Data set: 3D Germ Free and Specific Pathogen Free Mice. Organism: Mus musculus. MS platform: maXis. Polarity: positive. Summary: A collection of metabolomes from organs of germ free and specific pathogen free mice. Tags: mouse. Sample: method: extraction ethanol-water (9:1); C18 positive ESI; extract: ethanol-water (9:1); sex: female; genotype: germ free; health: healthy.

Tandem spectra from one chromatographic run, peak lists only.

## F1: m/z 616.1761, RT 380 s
[132.0245,410]
[146.9851,378]
[337.2708,359]
[516.3035,635]
[546.6339,378]
[557.1642,3101]
[558.1666,1169]
[559.1583,331]
[614.1868,685]
[616.1749,10000]

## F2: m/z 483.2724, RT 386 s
[83.0842,1327]
[85.1021,1327]
[95.0889,1327]
[121.0998,1642]
[128.1096,1453]
[135.1192,1537]
[137.1370,1221]
[311.2563,10000]
[311.3101,1368]
[312.2589,1663]

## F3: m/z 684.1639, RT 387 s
[499.1599,1578]
[521.1381,4968]
[522.1425,2546]
[579.1450,1781]
[594.1729,10000]
[595.1772,2610]
[612.1782,2031]
[656.1663,8921]
[657.1750,2219]
[658.1934,1985]

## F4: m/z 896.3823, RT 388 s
[306.8094,401]
[330.1333,438]
[541.2342,407]
[614.1818,1048]
[614.2589,438]
[615.1846,549]
[616.1749,10000]
[617.1796,5498]
[617.2579,641]
[618.1876,1991]

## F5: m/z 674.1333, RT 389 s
[521.1308,1243]
[594.1696,1249]
[594.2069,627]
[614.1876,1173]
[616.1780,10000]
[617.1767,5117]
[618.1812,1423]
[619.1746,517]
[632.1944,511]
[656.1653,1493]

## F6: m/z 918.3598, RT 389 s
[282.2841,3303]
[400.2127,2856]
[507.3297,2812]
[517.7657,2947]
[612.1757,3081]
[614.1790,2991]
[616.1769,10000]
[617.1757,6875]
[639.1602,3706]
[656.1691,6831]

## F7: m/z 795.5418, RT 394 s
[181.0092,1100]
[358.1454,1158]
[502.6967,1564]
[508.2747,1100]
[616.1649,1506]
[617.1772,1892]
[621.3126,1139]
[656.1750,1158]
[742.0370,1158]
[795.5403,10000]

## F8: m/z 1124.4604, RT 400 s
[557.0811,585]
[567.3466,577]
[614.1825,554]
[615.1887,777]
[616.1772,10000]
[616.2639,900]
[617.1791,4331]
[618.1829,1846]
[634.2056,562]
[1124.4701,961]

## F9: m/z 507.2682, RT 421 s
[176.9920,5630]
[184.0724,3625]
[195.0033,7158]
[269.0418,1896]
[313.2732,10000]
[314.2791,2527]
[415.2219,1710]
[489.2496,2659]
[490.2561,1914]
[507.2697,7676]

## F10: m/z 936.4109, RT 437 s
[403.7277,739]
[415.1061,681]
[417.1335,843]
[421.2259,1247]
[487.2761,704]
[613.1828,786]
[614.1907,786]
[616.1733,10000]
[617.1777,2147]
[618.1913,1108]

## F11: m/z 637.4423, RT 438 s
[177.1204,1289]
[201.0419,1268]
[239.8105,1372]
[317.2079,10000]
[318.2114,1851]
[339.1913,1310]
[343.2266,5469]
[343.2966,1331]
[369.2274,1289]
[501.2762,1248]

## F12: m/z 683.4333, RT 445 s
[131.0900,1644]
[164.9328,1781]
[259.0741,1699]
[267.2614,1616]
[293.2408,1671]
[327.2321,1808]
[329.1587,2028]
[367.2274,3232]
[581.6542,1918]
[683.4294,10000]

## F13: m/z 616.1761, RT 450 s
[95.0852,1426]
[140.0788,1188]
[335.2566,1353]
[337.0991,1353]
[350.2448,1261]
[529.1994,1298]
[555.1607,1279]
[557.1629,2230]
[557.4238,1243]
[616.1781,10000]

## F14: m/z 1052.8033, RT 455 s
[266.1252,956]
[266.2095,1005]
[537.3945,10000]
[538.3968,2783]
[539.3985,1912]
[562.4612,989]
[583.1412,972]
[817.4729,1153]
[839.3854,1005]
[972.7824,1021]

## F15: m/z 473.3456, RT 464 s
[98.9816,992]
[109.0214,1030]
[139.0338,954]
[142.9353,1107]
[251.0488,916]
[262.2353,954]
[269.1822,1240]
[320.2115,1011]
[392.1965,1335]
[473.3435,10000]

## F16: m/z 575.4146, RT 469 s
[95.0831,1104]
[104.1030,1166]
[125.0014,1370]
[166.0938,1329]
[197.0762,1104]
[243.0039,1166]
[329.1982,1329]
[335.2561,1145]
[533.3317,1104]
[575.4156,10000]

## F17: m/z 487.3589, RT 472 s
[93.9161,2130]
[122.9717,1804]
[127.0180,2426]
[135.1194,2101]
[142.9448,1775]
[142.9614,1775]
[229.0793,1893]
[290.2563,1923]
[293.1795,1686]
[487.3599,10000]

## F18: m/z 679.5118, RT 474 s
[260.0127,583]
[349.3268,538]
[350.2722,1318]
[351.2499,10000]
[351.3015,789]
[352.2537,1506]
[352.2918,592]
[353.2553,870]
[377.2643,538]
[537.4016,547]

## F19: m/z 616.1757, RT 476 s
[134.0907,1846]
[142.9447,1879]
[144.0305,2181]
[318.1267,1913]
[325.2752,2013]
[494.2734,2080]
[520.1746,2281]
[557.1641,3826]
[614.1804,3726]
[616.1760,10000]

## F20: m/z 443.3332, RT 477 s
[127.0878,844]
[132.9902,786]
[156.0117,844]
[157.0089,1005]
[185.0482,990]
[210.1851,888]
[314.2735,742]
[329.2122,757]
[341.2331,917]
[443.3320,10000]

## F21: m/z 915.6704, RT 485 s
[401.2706,1097]
[402.2678,573]
[403.2815,552]
[509.2594,429]
[515.2447,484]
[534.3148,450]
[537.3942,10000]
[538.3976,5952]
[539.3965,2830]
[540.3867,539]

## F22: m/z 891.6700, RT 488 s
[375.2854,355]
[377.2628,405]
[537.3953,10000]
[538.3957,3818]
[539.3991,1053]
[541.3968,314]

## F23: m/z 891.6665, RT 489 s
[216.2426,390]
[375.1718,431]
[377.2618,1129]
[379.2388,410]
[379.2776,376]
[447.2502,397]
[537.3934,10000]
[538.3980,4575]
[539.3921,985]
[693.5005,383]

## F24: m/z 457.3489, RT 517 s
[109.1002,1053]
[147.0737,1198]
[148.0444,962]
[203.1783,1071]
[284.2592,980]
[305.0186,980]
[346.8969,1271]
[366.3743,1071]
[431.1997,1198]
[457.3494,10000]

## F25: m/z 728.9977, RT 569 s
[117.0935,1353]
[184.0727,10000]
[185.0810,1276]
[233.1680,1638]
[244.1861,1410]
[253.0812,1238]
[321.8712,1562]
[435.7027,1428]
[685.4342,1581]
[727.4554,1295]

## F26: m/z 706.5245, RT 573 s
[105.0687,1003]
[125.0009,1060]
[137.1092,961]
[175.1288,876]
[184.0732,10000]
[184.8864,862]
[185.0765,862]
[233.1802,1243]
[457.2867,1102]
[706.5156,1215]

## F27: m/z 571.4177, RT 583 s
[89.0604,1556]
[121.0679,1578]
[218.8728,1373]
[279.0816,1740]
[334.1288,1373]
[363.1436,1510]
[371.2302,1442]
[385.3061,2472]
[429.2578,1442]
[571.4176,10000]

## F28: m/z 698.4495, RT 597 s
[87.0442,3240]
[117.0876,2581]
[146.0894,2068]
[200.1186,2644]
[222.1375,1663]
[326.8832,1705]
[413.2683,2090]
[694.4857,2388]
[695.9736,2004]
[698.4500,10000]

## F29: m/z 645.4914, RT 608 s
[87.0459,1754]
[177.1151,1492]
[206.8900,1184]
[221.2230,1184]
[313.2774,1184]
[329.8911,1360]
[386.1612,1404]
[486.3287,1338]
[643.3338,1228]
[645.4887,10000]

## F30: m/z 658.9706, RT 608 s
[87.0451,1124]
[264.1830,1923]
[350.2632,1154]
[489.0943,1332]
[495.2644,1569]
[495.3112,1301]
[551.3284,5488]
[552.3263,1050]
[558.4518,1095]
[607.3890,10000]

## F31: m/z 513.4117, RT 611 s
[175.0341,862]
[224.1421,862]
[269.0389,923]
[328.1931,908]
[343.2270,847]
[376.1877,1089]
[397.1963,968]
[469.3116,847]
[475.4056,908]
[513.4116,10000]

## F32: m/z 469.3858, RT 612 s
[162.9045,895]
[178.1326,877]
[226.1793,858]
[236.0607,952]
[239.1524,877]
[361.2864,1381]
[410.3975,970]
[415.7100,989]
[447.4951,895]
[469.3885,10000]

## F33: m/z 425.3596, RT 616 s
[116.8898,1080]
[123.1159,1027]
[131.9653,850]
[193.0865,991]
[233.1891,903]
[261.2284,956]
[292.0469,956]
[309.2791,903]
[423.8057,1133]
[425.3582,10000]

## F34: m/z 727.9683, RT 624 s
[176.7924,1605]
[184.0727,2844]
[195.1581,1812]
[201.1207,1628]
[244.1641,1720]
[425.0793,1628]
[685.4352,10000]
[686.4397,4380]
[687.4388,2522]
[727.9593,2408]

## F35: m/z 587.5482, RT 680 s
[80.9475,1195]
[150.1100,1753]
[177.1152,1195]
[231.0784,1315]
[277.0334,1753]
[346.3126,1315]
[435.2300,1215]
[446.4066,1375]
[585.2893,1434]
[587.5471,10000]

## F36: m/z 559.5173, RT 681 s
[162.9984,1395]
[170.9659,1309]
[202.8584,1309]
[311.2964,1481]
[354.2068,1288]
[401.1757,1459]
[424.8136,1331]
[557.4438,2598]
[557.4772,1309]
[559.5179,10000]

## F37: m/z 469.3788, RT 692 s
[147.0833,5083]
[176.0609,5253]
[191.0313,7036]
[195.0942,5169]
[212.0654,5847]
[219.1286,5847]
[235.1296,5169]
[241.0431,4831]
[309.1287,4831]
[343.2266,10000]

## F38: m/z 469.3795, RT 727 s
[163.1456,5127]
[228.8929,4873]
[267.1185,4873]
[287.1690,6304]
[342.1597,5044]
[383.2551,5713]
[422.1424,4958]
[466.5275,4958]
[467.5403,6304]
[469.3817,10000]

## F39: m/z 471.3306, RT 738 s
[116.0554,2014]
[213.2339,1405]
[263.1664,1616]
[279.1548,1405]
[286.8055,1593]
[348.8325,1686]
[360.6631,1428]
[441.0593,1569]
[469.3778,1663]
[471.3301,10000]

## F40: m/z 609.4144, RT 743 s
[90.9785,1445]
[177.0861,1492]
[180.9746,1469]
[216.9216,2517]
[219.9300,1492]
[282.3171,5688]
[336.0284,1702]
[408.8444,1584]
[525.2831,1538]
[609.4172,10000]

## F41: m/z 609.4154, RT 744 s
[139.0359,1207]
[218.9214,1283]
[258.1594,1359]
[270.9766,1981]
[282.3180,1622]
[283.3180,1302]
[520.5857,1510]
[538.5819,1472]
[606.4189,1302]
[609.4124,10000]

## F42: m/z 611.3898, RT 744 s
[170.9630,1168]
[206.1384,1277]
[263.0627,1215]
[282.3147,1853]
[283.3219,1324]
[473.9536,1230]
[521.5831,1449]
[609.3376,1277]
[609.4156,10000]
[609.6660,1760]

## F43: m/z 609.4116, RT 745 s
[107.9712,1902]
[174.0879,1611]
[190.0157,1387]
[282.3189,7314]
[289.1488,1544]
[464.5697,1365]
[520.5823,1991]
[538.5848,1879]
[605.4047,1387]
[609.4122,10000]

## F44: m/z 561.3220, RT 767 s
[103.0366,2280]
[104.9685,2222]
[319.2186,1871]
[387.2387,1783]
[515.3202,4153]
[516.4167,2018]
[558.4329,1813]
[559.3787,5938]
[559.5088,3596]
[561.3215,10000]

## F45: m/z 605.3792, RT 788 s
[180.9661,1287]
[197.0731,1115]
[282.3171,2452]
[360.1830,944]
[394.4347,978]
[537.3943,10000]
[538.3949,2693]
[539.3984,1440]
[603.4052,3311]
[603.8504,944]

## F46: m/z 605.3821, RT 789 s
[133.0867,594]
[143.0183,649]
[181.0867,671]
[184.9727,671]
[282.3138,1199]
[314.3478,715]
[369.1838,693]
[537.3925,10000]
[538.3942,2993]
[603.4072,880]

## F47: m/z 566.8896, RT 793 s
[90.9763,3613]
[109.9908,1375]
[158.9640,7227]
[159.9688,1353]
[226.9515,10000]
[226.9834,1619]
[294.8601,1375]
[294.9378,2217]
[395.1942,1442]
[564.6169,1530]

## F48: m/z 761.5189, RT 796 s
[124.0459,2133]
[184.0733,4756]
[226.9532,1438]
[243.2943,1168]
[247.1197,10000]
[248.1167,1675]
[362.9316,1337]
[537.4014,1235]
[538.3959,1320]
[759.5595,1388]

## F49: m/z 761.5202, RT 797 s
[97.1018,1444]
[124.0407,1243]
[125.0412,1170]
[184.0741,10000]
[226.9596,1170]
[247.1160,8394]
[248.1185,3455]
[310.8786,1170]
[350.7949,1353]
[537.3929,2871]
